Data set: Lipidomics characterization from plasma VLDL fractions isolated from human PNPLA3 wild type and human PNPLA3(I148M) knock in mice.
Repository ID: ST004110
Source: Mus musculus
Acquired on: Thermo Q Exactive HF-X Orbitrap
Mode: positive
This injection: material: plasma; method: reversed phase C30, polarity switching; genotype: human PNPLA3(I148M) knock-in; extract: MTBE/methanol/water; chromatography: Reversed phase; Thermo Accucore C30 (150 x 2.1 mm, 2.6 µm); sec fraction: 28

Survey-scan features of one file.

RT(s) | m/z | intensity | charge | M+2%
184 | 644.4952 | 6.4e5 | 1 | -
184 | 689.5243 | 3.0e5 | - | -
184 | 338.3417 | 2.2e5 | - | -
184 | 303.1178 | 2.0e5 | - | -
184 | 408.3085 | 1.9e5 | - | -
185 | 600.4686 | 7.1e5 | 1 | -
185 | 218.1331 | 2.0e5 | - | -
186 | 229.1995 | 1.9e5 | - | -
187 | 496.2599 | 7.9e5 | - | -
187 | 496.4329 | 6.5e5 | - | -
187 | 654.2968 | 3.4e5 | - | -
187 | 499.6785 | 3.0e5 | - | -
187 | 564.3159 | 2.8e5 | - | -
188 | 496.5479 | 1.0e6 | - | -
188 | 224.9796 | 4.3e5 | - | -
188 | 318.1893 | 3.4e5 | - | -
189 | 580.2925 | 7.5e5 | - | -
189 | 540.3783 | 7.2e5 | - | -
189 | 415.4257 | 5.9e5 | - | -
189 | 762.9800 | 5.9e5 | 2 | -
189 | 586.3091 | 5.7e5 | - | -
189 | 557.4462 | 3.9e5 | - | -
190 | 765.9888 | 5.5e5 | 2 | -
190 | 224.9760 | 5.0e5 | - | -
190 | 1017.6883 | 3.6e5 | - | -
191 | 496.5362 | 9.1e5 | - | -
191 | 495.9429 | 3.2e5 | - | -
191 | 493.0346 | 3.2e5 | - | -
191 | 242.2845 | 2.8e5 | - | -
192 | 312.3258 | 4.0e5 | - | -
192 | 261.0657 | 3.4e5 | - | -
192 | 288.1602 | 2.3e5 | - | -
194 | 242.0349 | 3.1e5 | - | -
194 | 257.1608 | 1.8e5 | - | -
195 | 425.3666 | 2.3e5 | - | -
196 | 297.2401 | 2.6e5 | - | -
196 | 274.2014 | 2.4e5 | - | -
197 | 572.3712 | 3.6e5 | - | -
197 | 246.2428 | 2.6e5 | - | -
197 | 311.2556 | 2.2e5 | - | -
199 | 522.2967 | 2.5e5 | - | -
201 | 551.3815 | 1.2e6 | 1 | 7
201 | 469.3137 | 3.2e5 | - | -
202 | 268.2999 | 6.5e5 | 1 | -
202 | 380.3373 | 5.8e5 | 1 | -
202 | 330.0314 | 3.5e5 | - | -
203 | 548.3720 | 3.3e5 | - | -
203 | 242.2478 | 2.6e5 | - | -
203 | 504.3451 | 2.5e5 | - | -
203 | 676.5004 | 2.2e5 | 1 | -
203 | 363.3104 | 2.0e5 | - | -
204 | 329.0292 | 3.0e5 | - | -
204 | 319.2843 | 2.1e5 | - | -
205 | 522.4024 | 6.9e5 | - | -
205 | 448.3378 | 2.5e5 | - | -
205 | 632.4737 | 5.1e5 | 1 | -
205 | 224.0118 | 2.5e5 | - | -
206 | 297.2401 | 2.9e5 | - | -
206 | 489.3585 | 2.1e5 | - | -
206 | 492.3646 | 1.8e5 | 2 | -
206 | 594.3776 | 1.8e5 | - | -
207 | 496.2973 | 2.3e5 | - | -
209 | 588.4479 | 9.0e5 | 1 | -
210 | 486.3464 | 2.3e5 | - | -
210 | 470.3510 | 2.2e5 | - | -
212 | 480.3090 | 1.2e6 | 1 | -
213 | 415.4260 | 5.7e5 | 1 | -
214 | 420.3324 | 2.4e5 | 1 | -
214 | 425.2876 | 2.0e5 | - | -
215 | 834.6160 | 2.4e5 | 1 | -
216 | 684.4456 | 7.7e5 | 1 | 10
216 | 540.3669 | 2.2e5 | 1 | -
217 | 790.5898 | 4.1e5 | 1 | 18
219 | 461.3241 | 1.8e5 | - | -
220 | 654.3328 | 8.9e5 | 1 | -
220 | 746.5632 | 6.7e5 | 1 | 13
220 | 439.3417 | 3.7e5 | 1 | -
220 | 637.3060 | 3.3e5 | 1 | -
220 | 331.0315 | 2.5e5 | - | -
220 | 352.2845 | 1.8e5 | - | -
221 | 417.2977 | 4.4e5 | 1 | -
223 | 480.3453 | 9.7e5 | 1 | -
224 | 702.5370 | 1.0e6 | 1 | 10
235 | 438.2984 | 2.0e5 | - | -
246 | 536.3718 | 6.8e5 | 1 | -
247 | 358.3680 | 9.7e5 | 1 | -
251 | 300.2898 | 4.2e5 | 1 | -
252 | 312.3625 | 5.5e5 | 1 | -
255 | 285.2981 | 3.5e5 | - | -
259 | 371.1015 | 2.0e5 | 1 | -
261 | 554.1768 | 3.3e5 | 1 | 32
262 | 505.3053 | 2.2e5 | - | -
266 | 314.3417 | 3.2e5 | 1 | -
266 | 804.6055 | 3.2e5 | 1 | -
268 | 428.3735 | 5.8e5 | 1 | -
270 | 546.3536 | 4.4e5 | 1 | -
271 | 760.5790 | 4.8e5 | 1 | -
273 | 716.5525 | 6.8e5 | 1 | 13
277 | 550.3874 | 4.7e5 | 1 | -
279 | 672.5263 | 8.6e5 | 1 | 12
